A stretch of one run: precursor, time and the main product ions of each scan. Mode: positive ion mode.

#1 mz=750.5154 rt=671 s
{117.0944, 10},{175.1363, 6},{186.1277, 5},{389.2529, 5},{446.2854, 7}
{446.7826, 5},{467.3135, 5},{496.3349, 5},{496.8391, 5},{504.3303, 5}
{504.8326, 6},{505.3315, 10},{524.3456, 5},{563.3796, 4},{679.4584, 5}
{695.4548, 5},{737.5010, 6},{750.5117, 100}

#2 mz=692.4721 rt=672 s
{87.0505, 16},{99.0856, 8},{117.0951, 12},{226.9534, 18},{438.2939, 16}
{467.3087, 10},{467.8176, 12},{475.2997, 9},{496.3301, 14},{496.8334, 9}
{526.3508, 10},{554.3702, 10},{583.3973, 11},{583.9023, 11},{613.4179, 8}
{621.4251, 9},{679.4578, 11},{692.4721, 100}

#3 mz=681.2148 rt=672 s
{117.0954, 40},{186.1281, 27},{233.1799, 29},{380.2505, 32},{389.2545, 33}
{409.2708, 36},{409.7697, 22},{438.2913, 49},{438.7922, 22},{447.2939, 52}
{467.3098, 36},{496.3307, 40},{505.3335, 40},{525.3535, 24},{563.3762, 41}
{621.4208, 44},{679.4614, 48},{681.2150, 100}

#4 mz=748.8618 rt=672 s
{99.0841, 71},{117.0945, 100},{157.1263, 93},{175.1367, 85},{186.1279, 49}
{215.1505, 51},{216.9227, 48},{226.9574, 54},{389.2497, 47},{405.2511, 52}
{409.2723, 77},{447.2957, 100},{463.2873, 61},{467.3116, 60},{475.3019, 47}
{505.3334, 66},{679.4777, 48},{695.4601, 49}

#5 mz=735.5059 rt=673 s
{115.0784, 5},{117.0945, 7},{175.1363, 9},{226.9535, 9},{366.2340, 9}
{395.2536, 6},{409.2655, 6},{424.2743, 7},{438.2868, 10},{447.2949, 7}
{453.2881, 6},{467.3108, 6},{505.3291, 6},{569.3813, 6},{621.4204, 6}
{679.4574, 6},{687.1394, 6},{735.5034, 100}

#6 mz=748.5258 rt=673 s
{115.0794, 72},{117.0958, 85},{157.1243, 87},{175.1348, 64},{186.1268, 60}
{226.9558, 100},{331.2092, 55},{389.2496, 57},{405.2438, 60},{447.2940, 69}
{463.2886, 50},{475.3089, 57},{504.3232, 64},{505.3412, 69},{525.3579, 62}
{637.4157, 56},{737.5101, 78},{745.1728, 86}

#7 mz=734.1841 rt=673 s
{115.0800, 48},{117.0943, 80},{226.9538, 100},{409.2633, 57},{419.2631, 54}
{438.2888, 48},{447.2974, 63},{453.2971, 50},{467.3041, 59},{496.3252, 46}
{505.3349, 57},{525.3588, 48},{535.3517, 46},{563.3757, 51},{651.4333, 63}
{687.1376, 60},{714.2333, 63},{714.4883, 45}

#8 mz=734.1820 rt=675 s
{117.0932, 89},{157.1244, 62},{175.1343, 93},{226.9521, 100},{233.1756, 51}
{366.2278, 65},{409.2669, 54},{419.2591, 65},{424.2767, 58},{438.2808, 52}
{438.7929, 56},{447.2921, 56},{467.3063, 53},{505.3283, 52},{511.3366, 83}
{621.4145, 57},{679.4575, 83},{687.4755, 51}

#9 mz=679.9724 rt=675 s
{117.0936, 63},{175.1356, 44},{233.1787, 39},{380.2445, 31},{389.2508, 50}
{409.2662, 62},{438.2913, 57},{438.7852, 33},{447.2910, 64},{467.3082, 53}
{496.3263, 28},{505.3357, 67},{525.3484, 67},{554.3708, 36},{563.3750, 51}
{621.4185, 67},{677.4146, 100},{678.4092, 60}

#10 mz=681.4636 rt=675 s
{87.0483, 26},{117.0941, 26},{175.1353, 42},{351.2283, 33},{380.2492, 35}
{389.2502, 40},{409.2690, 49},{438.2869, 55},{438.7917, 32},{447.2921, 60}
{467.3115, 45},{496.3275, 44},{505.3320, 56},{525.3499, 30},{563.3755, 37}
{621.4195, 35},{679.4595, 54},{681.4625, 100}

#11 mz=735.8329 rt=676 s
{99.0832, 5},{115.0793, 4},{117.0939, 9},{226.9524, 8},{366.2350, 4}
{380.2502, 4},{424.2748, 6},{438.2885, 5},{453.2901, 7},{467.3084, 5}
{482.3156, 6},{505.3268, 4},{511.3344, 4},{525.3521, 4},{651.4252, 5}
{679.4555, 5},{733.2343, 5},{735.8361, 100}

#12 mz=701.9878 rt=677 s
{87.0485, 54},{117.0954, 53},{175.1337, 40},{226.9541, 100},{233.1783, 31}
{409.2703, 41},{438.2896, 31},{447.2986, 44},{467.3111, 49},{525.3538, 31}
{563.3797, 25},{583.3944, 26},{679.4647, 27},{681.9645, 24},{698.4593, 62}
{698.9552, 51},{699.4634, 29},{699.9648, 28}

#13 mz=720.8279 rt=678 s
{117.0936, 6},{175.1342, 6},{226.9523, 6},{380.7500, 6},{402.2589, 10}
{409.2651, 6},{431.2852, 6},{438.2929, 8},{496.3306, 6},{518.3428, 8}
{525.3535, 6},{563.3729, 6},{703.2193, 7},{717.4819, 11},{717.7344, 25}
{717.9903, 17},{718.2412, 9},{720.8240, 100}

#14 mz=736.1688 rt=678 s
{117.0935, 12},{186.1278, 7},{226.9535, 15},{395.2517, 10},{409.2711, 6}
{424.2677, 8},{447.2939, 10},{453.3000, 11},{467.3104, 7},{482.3159, 10}
{496.3306, 7},{511.3417, 7},{525.3487, 7},{540.3503, 7},{598.3970, 7}
{679.4702, 8},{733.4885, 12},{736.1671, 100}

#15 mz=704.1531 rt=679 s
{87.0478, 30},{117.0947, 52},{175.1353, 43},{226.9528, 60},{389.2477, 27}
{409.2657, 32},{409.7733, 30},{438.2841, 29},{496.3341, 31},{496.8278, 35}
{525.3542, 30},{554.3712, 30},{621.4175, 28},{679.4586, 35},{701.4800, 69}
{701.8079, 100},{702.1532, 46},{702.4794, 41}

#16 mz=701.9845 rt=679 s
{87.0490, 62},{117.0942, 43},{175.1343, 43},{186.1254, 26},{226.9532, 98}
{371.2448, 31},{389.2508, 29},{438.7919, 29},{496.3305, 36},{505.3318, 44}
{563.3770, 32},{679.4507, 46},{681.4613, 31},{690.4706, 31},{698.4551, 77}
{698.9536, 100},{699.4613, 59},{699.9573, 27}

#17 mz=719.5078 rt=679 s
{99.0851, 29},{117.0936, 34},{175.1353, 49},{409.2657, 39},{438.2909, 25}
{460.3052, 26},{467.3113, 32},{491.3183, 34},{505.3316, 27},{525.3508, 27}
{547.3632, 28},{549.3558, 26},{563.3724, 27},{679.4610, 26},{702.9720, 29}
{717.4885, 61},{717.7335, 100},{717.9886, 76}

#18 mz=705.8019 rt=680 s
{87.0489, 27},{117.0950, 14},{200.1248, 12},{203.1308, 11},{226.9528, 20}
{409.2673, 17},{447.2967, 14},{496.3280, 13},{505.3335, 15},{679.4650, 15}
{687.1378, 12},{702.9771, 65},{703.2248, 49},{703.4744, 64},{703.7272, 32}
{703.9757, 21},{704.2260, 15},{705.8007, 100}

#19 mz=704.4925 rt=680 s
{87.0494, 81},{117.0943, 38},{175.1363, 36},{226.9531, 84},{233.1748, 28}
{313.2023, 24},{409.2714, 34},{438.2924, 36},{447.2911, 32},{467.3124, 34}
{496.3285, 43},{505.3324, 27},{525.3555, 30},{679.4639, 32},{701.4752, 37}
{701.8140, 66},{702.1475, 33},{702.9702, 100}

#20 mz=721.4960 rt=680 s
{117.0952, 13},{226.9500, 6},{233.1767, 7},{380.2480, 8},{389.2506, 9}
{402.2609, 8},{431.2815, 9},{438.2888, 8},{447.2891, 11},{460.3037, 7}
{467.3120, 7},{489.3218, 7},{496.3301, 8},{505.3362, 6},{679.4623, 7}
{717.9843, 16},{718.2402, 9},{721.4945, 100}

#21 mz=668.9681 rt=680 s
{87.0483, 25},{90.9806, 30},{117.0932, 31},{158.9682, 43},{226.9540, 100}
{424.2658, 21},{447.2968, 16},{460.3077, 26},{467.3073, 19},{518.3427, 16}
{525.3523, 16},{649.9344, 16},{652.6881, 18},{665.4557, 24},{666.7767, 57}
{667.0225, 16},{667.1093, 44},{667.4355, 37}

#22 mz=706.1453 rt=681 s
{87.0490, 18},{117.0936, 9},{226.9555, 14},{380.2510, 9},{389.2527, 9}
{409.2702, 9},{438.2887, 9},{447.2933, 9},{467.3094, 13},{496.8316, 7}
{563.3796, 7},{621.4191, 10},{702.9706, 16},{703.2259, 27},{703.4771, 19}
{703.7285, 13},{703.9736, 9},{706.1467, 100}

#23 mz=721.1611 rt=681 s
{117.0939, 8},{175.1362, 6},{373.2402, 5},{380.2527, 5},{409.2681, 7}
{431.2772, 5},{433.2807, 6},{438.2910, 10},{447.2950, 9},{460.3047, 8}
{467.3083, 8},{505.3344, 7},{717.4859, 5},{717.7386, 10},{717.9888, 15}
{718.2375, 8},{718.4915, 6},{721.1617, 100}

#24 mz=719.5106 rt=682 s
{87.0493, 27},{99.0842, 26},{117.0955, 48},{431.2797, 25},{433.2806, 45}
{447.2883, 30},{460.3062, 29},{467.3042, 48},{489.3151, 30},{489.8251, 31}
{549.3588, 31},{563.3793, 31},{621.4211, 26},{665.4495, 39},{679.4598, 33}
{717.4882, 77},{717.7377, 100},{717.9871, 94}

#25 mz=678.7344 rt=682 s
{117.0942, 54},{175.1360, 95},{380.2480, 82},{389.2580, 54},{409.2768, 62}
{429.2829, 68},{467.3106, 100},{468.2967, 57},{496.3285, 84},{525.3488, 97}
{554.3683, 81},{555.3665, 56},{583.3968, 67},{584.3842, 80},{613.4088, 57}
{621.4166, 62},{675.1998, 64},{675.9459, 55}

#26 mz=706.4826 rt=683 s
{87.0496, 8},{117.0955, 7},{226.9533, 6},{389.2502, 8},{409.2699, 10}
{438.2896, 9},{447.2934, 9},{467.3111, 9},{496.3335, 9},{505.3348, 9}
{563.3768, 8},{621.4191, 7},{679.4638, 8},{702.9769, 10},{703.2236, 17}
{703.4791, 11},{703.7255, 9},{706.4849, 100}

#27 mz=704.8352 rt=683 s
{87.0491, 51},{117.0959, 33},{175.1375, 34},{226.9546, 68},{380.2484, 33}
{389.2504, 47},{409.2687, 32},{438.2894, 49},{447.2933, 43},{467.3084, 43}
{496.8330, 28},{505.3371, 35},{525.3577, 35},{563.3782, 50},{621.4205, 29}
{679.4642, 36},{702.9733, 55},{703.2226, 100}

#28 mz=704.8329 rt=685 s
{87.0488, 39},{117.0962, 41},{186.1282, 41},{226.9545, 56},{380.2467, 40}
{389.2514, 60},{409.2678, 63},{438.2908, 63},{447.2940, 69},{496.3314, 47}
{505.3332, 51},{525.3555, 48},{563.3777, 52},{583.3929, 47},{621.4186, 48}
{679.4618, 61},{702.9789, 55},{703.2295, 100}

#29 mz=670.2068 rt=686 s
{115.0800, 7},{157.1244, 7},{158.9668, 7},{226.9523, 15},{380.2474, 8}
{389.2516, 7},{409.2679, 10},{417.2669, 7},{438.2953, 7},{460.3047, 9}
{525.3535, 11},{525.8491, 6},{554.3705, 7},{591.8890, 7},{612.4172, 8}
{667.1237, 7},{667.4362, 8},{670.2067, 100}

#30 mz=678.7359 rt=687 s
{380.2495, 77},{410.2633, 57},{438.2911, 55},{439.2849, 64},{447.2903, 45}
{467.8157, 54},{468.2922, 62},{496.3354, 90},{496.8385, 46},{518.3465, 55}
{525.3512, 100},{526.8362, 60},{554.3731, 60},{555.3654, 60},{584.3827, 63}
{675.4497, 77},{675.9429, 49},{676.4577, 45}

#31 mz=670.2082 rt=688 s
{87.0479, 8},{158.9670, 6},{226.9546, 15},{405.2439, 5},{409.2692, 12}
{417.2705, 5},{438.2857, 6},{438.7912, 6},{505.3350, 5},{518.3466, 7}
{525.3550, 7},{554.3724, 8},{554.8771, 7},{652.6893, 7},{666.7720, 6}
{667.1080, 10},{667.4449, 7},{670.2075, 100}

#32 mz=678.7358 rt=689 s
{117.0955, 100},{175.1362, 51},{391.2316, 49},{409.2594, 48},{438.2815, 58}
{439.2800, 51},{467.3111, 41},{467.8204, 39},{496.3336, 50},{525.3505, 66}
{525.8541, 50},{526.3431, 49},{554.3793, 60},{555.3709, 40},{555.8615, 41}
{584.3810, 40},{642.4357, 50},{675.4510, 97}

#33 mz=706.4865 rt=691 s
{117.0950, 7},{175.1341, 4},{380.2483, 5},{389.2527, 6},{409.2659, 7}
{409.7692, 4},{438.2912, 8},{447.2923, 8},{467.3063, 8},{496.3322, 5}
{505.3343, 6},{525.3554, 6},{525.8527, 4},{554.3707, 4},{563.3750, 5}
{621.4201, 6},{679.4609, 7},{706.4860, 100}

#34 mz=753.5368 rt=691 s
{115.0803, 32},{117.0957, 52},{226.9540, 81},{395.2541, 32},{409.2667, 41}
{438.2870, 32},{477.3045, 31},{482.3174, 38},{511.3320, 39},{540.3599, 45}
{569.3724, 36},{706.1563, 39},{706.4868, 58},{740.0032, 55},{750.5029, 87}
{750.7531, 74},{751.0012, 100},{751.2508, 43}

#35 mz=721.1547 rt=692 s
{81.0354, 9},{87.0487, 17},{115.0756, 10},{175.1338, 11},{226.9543, 11}
{233.1795, 9},{380.2444, 8},{409.2710, 10},{438.2942, 8},{496.3285, 9}
{706.7379, 9},{717.4876, 37},{717.7357, 63},{717.9864, 79},{718.2369, 48}
{718.4850, 29},{718.7371, 8},{721.1628, 100}

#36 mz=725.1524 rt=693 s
{87.0484, 21},{117.0946, 8},{158.9682, 8},{175.1336, 7},{216.9250, 10}
{226.9542, 10},{467.3112, 8},{496.8321, 7},{706.1534, 30},{706.4811, 33}
{706.7272, 8},{706.8209, 18},{707.1548, 9},{707.4672, 10},{721.4922, 24}
{721.8304, 15},{722.4741, 9},{725.1508, 100}

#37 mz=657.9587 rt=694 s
{158.9677, 96},{216.9253, 100},{226.9575, 65},{447.2964, 33},{453.2892, 46}
{467.3227, 38},{467.8077, 38},{505.3488, 33},{511.8359, 35},{525.3555, 51}
{540.3535, 35},{554.3777, 34},{569.3774, 43},{621.4037, 33},{655.4298, 59}
{655.9341, 66},{656.1916, 91},{656.4376, 79}

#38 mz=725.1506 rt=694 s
{87.0487, 26},{117.0951, 9},{175.1366, 11},{216.9256, 11},{226.9538, 10}
{438.2951, 9},{475.2843, 10},{496.3366, 11},{563.3763, 9},{679.4659, 8}
{706.1464, 17},{706.4852, 27},{706.8223, 16},{707.2312, 9},{721.4944, 20}
{721.8257, 11},{722.1754, 9},{725.1489, 100}

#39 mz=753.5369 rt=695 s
{81.0751, 42},{117.0950, 45},{157.1284, 41},{175.1366, 65},{226.9530, 80}
{409.2677, 52},{453.2937, 49},{482.8137, 51},{489.3233, 44},{511.3363, 41}
{525.3494, 53},{651.4257, 53},{679.4688, 45},{737.4938, 45},{750.4997, 100}
{750.7571, 46},{751.0135, 74},{751.2548, 44}

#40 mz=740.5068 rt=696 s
{87.0496, 5},{117.0956, 7},{179.1180, 5},{380.2469, 8},{389.2547, 6}
{409.2718, 6},{431.2765, 6},{433.2765, 6},{438.2869, 9},{438.7905, 6}
{447.2928, 8},{525.3510, 8},{679.4552, 6},{737.4984, 10},{738.5069, 10}
{738.7502, 11},{739.0035, 10},{740.5052, 100}

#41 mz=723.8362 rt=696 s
{87.0479, 57},{117.0962, 43},{175.1357, 30},{203.1302, 31},{226.9519, 45}
{409.2676, 28},{438.7870, 27},{447.2907, 28},{475.2836, 24},{496.3278, 27}
{621.4109, 37},{679.4539, 26},{706.4781, 39},{720.8236, 58},{720.9965, 24}
{721.1586, 77},{721.4982, 100},{721.8204, 27}

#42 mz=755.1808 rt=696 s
{87.0470, 4},{117.0940, 8},{157.1233, 4},{175.1359, 7},{226.9542, 7}
{395.2491, 7},{424.2703, 4},{438.2859, 5},{448.2934, 4},{496.3245, 4}
{525.3530, 5},{627.9166, 4},{706.4774, 4},{709.4700, 6},{740.5027, 4}
{753.2613, 4},{753.5153, 6},{755.1841, 100}

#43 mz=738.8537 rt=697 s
{117.0954, 60},{226.9538, 96},{313.2028, 53},{351.2212, 63},{380.2478, 59}
{409.2648, 54},{431.2820, 64},{433.2721, 53},{438.2868, 100},{447.2924, 78}
{549.3538, 57},{554.3683, 63},{612.4141, 80},{679.4620, 67},{735.4514, 90}
{736.4893, 61},{736.7407, 73},{736.9927, 96}

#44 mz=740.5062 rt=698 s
{117.0945, 10},{409.2662, 9},{431.2745, 5},{433.2750, 7},{438.2836, 8}
{438.7918, 7},{460.3023, 7},{467.3107, 5},{489.3187, 8},{496.3280, 10}
{518.3455, 5},{525.3450, 8},{583.3863, 6},{737.4968, 10},{738.5031, 7}
{738.7515, 8},{739.0048, 7},{740.5049, 100}

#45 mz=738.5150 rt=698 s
{99.0858, 44},{117.0959, 42},{175.1367, 50},{186.1263, 42},{226.9521, 57}
{233.1737, 47},{409.2663, 48},{460.3011, 44},{467.3057, 49},{505.3343, 68}
{547.3630, 44},{621.4230, 43},{679.4522, 65},{717.7332, 49},{718.2373, 43}
{735.4506, 100},{736.4899, 59},{736.7316, 46}

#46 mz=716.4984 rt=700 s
{87.0498, 42},{117.0933, 99},{158.9672, 38},{175.1334, 53},{177.1145, 39}
{186.1275, 38},{226.9507, 60},{380.2485, 64},{467.3073, 44},{496.3281, 39}
{505.3285, 54},{525.3464, 64},{525.8585, 39},{554.3645, 44},{599.8919, 36}
{714.4645, 61},{714.7277, 78},{714.9747, 100}

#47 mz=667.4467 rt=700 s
{87.0473, 18},{90.9785, 16},{158.9633, 30},{186.1257, 17},{226.9533, 70}
{380.2430, 15},{388.2397, 22},{402.2585, 21},{424.2759, 18},{438.2858, 18}
{446.2802, 18},{475.3072, 21},{489.3199, 27},{496.3355, 19},{504.3224, 18}
{505.3370, 18},{540.8595, 15},{667.4423, 100}

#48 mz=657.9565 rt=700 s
{158.9662, 8},{216.9256, 15},{226.9533, 22},{409.2695, 8},{419.2584, 9}
{453.2907, 9},{482.3101, 13},{496.3235, 11},{505.3308, 8},{525.3427, 8}
{525.8452, 7},{540.3548, 7},{569.8712, 10},{641.4402, 8},{655.3904, 8}
{655.9323, 76},{656.1836, 100},{656.4397, 83}

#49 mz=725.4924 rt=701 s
{87.0481, 7},{117.0950, 7},{186.1250, 5},{233.1748, 6},{313.1970, 5}
{380.2448, 9},{389.2490, 11},{409.2672, 10},{438.2885, 10},{447.2893, 8}
{467.3058, 10},{496.3336, 9},{505.3268, 5},{554.3697, 6},{583.3911, 5}
{621.4153, 8},{679.4581, 6},{725.4915, 100}

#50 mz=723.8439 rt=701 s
{117.0942, 80},{157.1062, 54},{157.1245, 57},{226.9519, 47},{380.2436, 73}
{389.2503, 45},{409.2677, 83},{438.2883, 100},{447.2897, 75},{467.3075, 64}
{496.3272, 53},{505.3256, 75},{525.3482, 58},{525.8469, 68},{563.3750, 47}
{621.4081, 60},{679.4620, 53},{706.7197, 52}

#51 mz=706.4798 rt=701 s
{117.0935, 9},{157.1229, 7},{158.9658, 8},{175.1373, 7},{226.9515, 25}
{380.2480, 11},{389.2538, 7},{409.2648, 10},{438.2862, 15},{467.3064, 13}
{467.8086, 12},{496.3304, 7},{525.3507, 8},{583.3937, 7},{703.7209, 10}
{703.9605, 8},{704.9697, 14},{706.4794, 100}

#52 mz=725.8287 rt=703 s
{87.0499, 5},{117.0939, 6},{175.1325, 5},{186.1249, 6},{380.2451, 9}
{389.2520, 6},{409.2626, 7},{409.7707, 7},{438.2885, 12},{438.7878, 6}
{447.2912, 8},{467.3072, 8},{467.8133, 6},{496.3287, 6},{505.3332, 5}
{525.3497, 6},{679.4560, 6},{725.8288, 100}

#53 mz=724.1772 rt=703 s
{87.0489, 46},{117.0933, 46},{175.1344, 52},{226.9510, 41},{351.2239, 37}
{389.2511, 61},{409.2686, 51},{438.2878, 79},{447.2933, 77},{467.3045, 100}
{496.3271, 82},{505.3308, 66},{525.3506, 37},{563.3713, 52},{621.4120, 54}
{679.4542, 63},{706.7222, 41},{721.4813, 37}

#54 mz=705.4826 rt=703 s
{87.0466, 9},{90.9810, 9},{99.0869, 13},{117.0952, 11},{158.9682, 20}
{175.1359, 14},{186.1241, 13},{226.9533, 100},{351.2237, 12},{409.2675, 12}
{482.3166, 10},{496.8296, 12},{525.3341, 11},{670.4575, 12},{703.4628, 19}
{703.7115, 21},{703.9632, 25},{705.4731, 25}

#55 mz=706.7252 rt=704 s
{117.0934, 8},{158.9671, 10},{226.9523, 20},{233.1760, 11},{438.2896, 15}
{467.3127, 9},{496.3264, 15},{547.3675, 8},{554.3723, 9},{670.4537, 8}
{679.4589, 9},{703.4588, 12},{703.7206, 28},{703.9636, 24},{704.2221, 13}
{704.4697, 23},{704.9724, 15},{706.7252, 100}

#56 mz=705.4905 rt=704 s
{158.9675, 29},{175.1352, 14},{226.9517, 100},{362.9254, 12},{409.2680, 14}
{438.2867, 11},{447.2894, 16},{496.3222, 11},{519.3284, 14},{525.8463, 14}
{554.3628, 12},{583.3886, 14},{584.4061, 11},{626.4132, 13},{641.4433, 13}
{703.4648, 29},{703.7143, 42},{703.9774, 33}

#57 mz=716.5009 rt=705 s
{117.0943, 33},{137.1122, 26},{186.1259, 34},{226.9502, 36},{409.2674, 32}
{438.2877, 62},{447.2884, 24},{467.3018, 36},{467.8064, 29},{489.3129, 26}
{496.3313, 31},{505.3283, 30},{554.3723, 26},{563.3698, 31},{584.3949, 32}
{714.4716, 89},{714.7226, 100},{714.9705, 92}

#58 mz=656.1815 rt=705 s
{99.0841, 16},{158.9650, 14},{226.9514, 30},{313.1982, 16},{366.2236, 15}
{402.2591, 18},{409.2667, 17},{424.2658, 19},{453.2910, 15},{467.3051, 14}
{482.3154, 17},{496.3315, 13},{511.8395, 16},{525.3495, 13},{540.3570, 17}
{554.3657, 17},{654.4185, 15},{656.1889, 100}

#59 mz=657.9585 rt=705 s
{90.9797, 10},{158.9645, 11},{216.9248, 17},{226.9527, 20},{409.2667, 15}
{419.2612, 11},{467.3133, 17},{496.8242, 11},{511.3375, 10},{525.3376, 12}
{554.3671, 10},{569.3759, 15},{583.3853, 11},{598.3925, 10},{654.9281, 11}
{655.9397, 100},{656.1858, 98},{656.4379, 87}

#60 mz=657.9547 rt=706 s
{90.9808, 11},{158.9680, 15},{216.9250, 19},{226.9536, 19},{424.2696, 13}
{438.2822, 10},{467.3116, 8},{496.3318, 8},{540.3585, 11},{540.8574, 8}
{547.3633, 9},{569.3729, 11},{583.3879, 9},{621.4139, 9},{655.4288, 8}
{655.9352, 85},{656.1873, 100},{656.4368, 66}

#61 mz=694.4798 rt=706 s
{87.0478, 26},{117.0955, 20},{157.1264, 25},{158.9682, 22},{216.9262, 86}
{226.9511, 100},{409.2664, 19},{447.2880, 22},{468.3036, 20},{525.3438, 20}
{555.3669, 21},{656.4380, 21},{691.4592, 33},{691.9615, 31},{692.2072, 29}
{692.4617, 71},{692.7152, 91},{692.9648, 71}

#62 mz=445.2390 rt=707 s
{90.9813, 14},{158.9703, 5},{176.0658, 9},{341.1929, 11},{399.2333, 22}
{443.2976, 10},{443.3288, 14},{445.2397, 100}

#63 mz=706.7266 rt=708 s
{89.0646, 8},{117.0947, 9},{175.1340, 7},{226.9514, 13},{380.2465, 9}
{409.2681, 8},{438.2863, 8},{447.2917, 7},{467.3082, 8},{496.3290, 11}
{554.3724, 11},{703.4647, 12},{703.7142, 26},{703.9697, 21},{704.2119, 9}
{704.4639, 12},{704.9647, 11},{706.7277, 100}

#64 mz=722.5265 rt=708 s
{117.0941, 77},{175.1339, 47},{233.1767, 47},{380.2473, 54},{389.2513, 57}
{409.2664, 67},{438.2894, 62},{438.7921, 42},{447.2897, 82},{467.3075, 78}
{496.3304, 100},{496.8271, 49},{505.3357, 54},{525.3452, 71},{621.4141, 57}
{679.4583, 51},{706.7266, 51},{706.9800, 39}

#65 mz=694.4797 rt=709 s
{87.0477, 29},{90.9821, 18},{158.9675, 39},{216.9235, 51},{226.9535, 81}
{389.2461, 17},{424.2683, 18},{449.2752, 18},{505.3277, 18},{511.3418, 21}
{525.3484, 18},{554.3659, 22},{691.4568, 24},{691.9630, 20},{692.2169, 22}
{692.4621, 83},{692.7128, 100},{692.9628, 75}

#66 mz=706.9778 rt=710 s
{226.9545, 7},{431.7769, 7},{467.3051, 11},{519.3166, 8},{525.3527, 10}
{547.3661, 9},{554.3669, 12},{583.3916, 7},{679.4563, 7},{695.4626, 8}
{703.4698, 17},{703.7126, 27},{703.9603, 25},{704.2171, 16},{704.4729, 15}
{704.9749, 10},{705.4621, 19},{706.9792, 100}

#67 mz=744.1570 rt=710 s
{87.0488, 26},{117.0950, 9},{200.1210, 9},{341.1902, 9},{389.2558, 9}
{649.4077, 8},{706.4785, 8},{725.4902, 32},{725.8323, 45},{726.1639, 24}
{726.5022, 18},{737.5018, 9},{740.1765, 15},{740.5096, 99},{740.8412, 63}
{741.1707, 43},{741.5065, 16},{744.1567, 100}

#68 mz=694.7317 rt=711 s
{87.0476, 13},{117.0962, 14},{158.9668, 18},{216.9241, 18},{226.9514, 73}
{352.8977, 11},{467.3107, 11},{467.8071, 9},{497.3197, 10},{547.3624, 8}
{554.3723, 9},{627.4207, 13},{651.4180, 9},{691.4526, 10},{692.4583, 50}
{692.7115, 100},{692.9604, 72},{693.2061, 35}

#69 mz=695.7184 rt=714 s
{90.9805, 7},{158.9679, 12},{216.9240, 15},{226.9517, 16},{389.2495, 7}
{439.2746, 8},{467.3099, 10},{496.3245, 12},{496.8248, 8},{526.3397, 10}
{583.3810, 9},{681.4608, 12},{692.4608, 40},{692.7085, 48},{692.9579, 44}
{693.2141, 30},{693.4606, 19},{695.7167, 100}

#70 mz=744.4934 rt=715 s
{87.0480, 11},{117.0949, 14},{157.1028, 10},{203.1317, 14},{423.2774, 10}
{438.2899, 12},{467.3063, 19},{525.3473, 12},{554.3722, 10},{725.4917, 24}
{725.8304, 27},{726.1647, 17},{737.5042, 12},{740.8444, 15},{741.1804, 14}
{742.4960, 12},{742.9932, 28},{744.4950, 100}

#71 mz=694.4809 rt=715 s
{117.0934, 11},{158.9659, 28},{216.9251, 27},{226.9515, 45},{313.1980, 12}
{410.2558, 18},{417.2652, 11},{497.3237, 11},{554.3676, 17},{598.3941, 11}
{670.4536, 11},{671.4406, 12},{679.4481, 13},{681.6972, 12},{691.4558, 29}
{692.4607, 64},{692.7100, 100},{692.9621, 83}

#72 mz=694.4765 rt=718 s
{117.0929, 16},{216.9254, 40},{226.9529, 81},{380.2459, 26},{381.2380, 17}
{409.2666, 23},{438.2870, 21},{438.7834, 14},{453.2875, 23},{491.3141, 16}
{496.3331, 15},{497.3268, 26},{511.8385, 15},{555.3524, 20},{691.4482, 35}
{692.4595, 99},{692.7126, 96},{692.9616, 100}

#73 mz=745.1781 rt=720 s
{117.0935, 7},{175.1373, 6},{409.2673, 9},{438.2880, 11},{438.7877, 6}
{447.2905, 6},{467.3112, 8},{496.3250, 8},{496.8294, 6},{525.3524, 6}
{525.8527, 6},{563.3708, 9},{679.4587, 5},{737.4970, 7},{743.0016, 14}
{743.2474, 16},{743.4949, 12},{745.1733, 100}

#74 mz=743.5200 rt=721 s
{117.0952, 93},{175.1347, 70},{186.1255, 75},{351.2235, 47},{380.2454, 62}
{409.2658, 71},{438.2849, 87},{438.7876, 46},{447.2936, 100},{467.3044, 85}
{467.8077, 50},{505.3287, 80},{563.3718, 50},{621.4167, 71},{679.4533, 78}
{737.4958, 57},{739.9932, 64},{740.2419, 53}

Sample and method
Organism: Mus musculus
MS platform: impact
Treatment: Trypanosoma cruzi infection (CL+Luc)
Time: day 14 post-infection
Health: Chagas disease (infected)
Material: feces
Infection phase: post
Extract: 50% methanol
Method: LC-MS C18 positive ESI, maXis Impact
Latitude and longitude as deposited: 32.84 N, 117.26 W
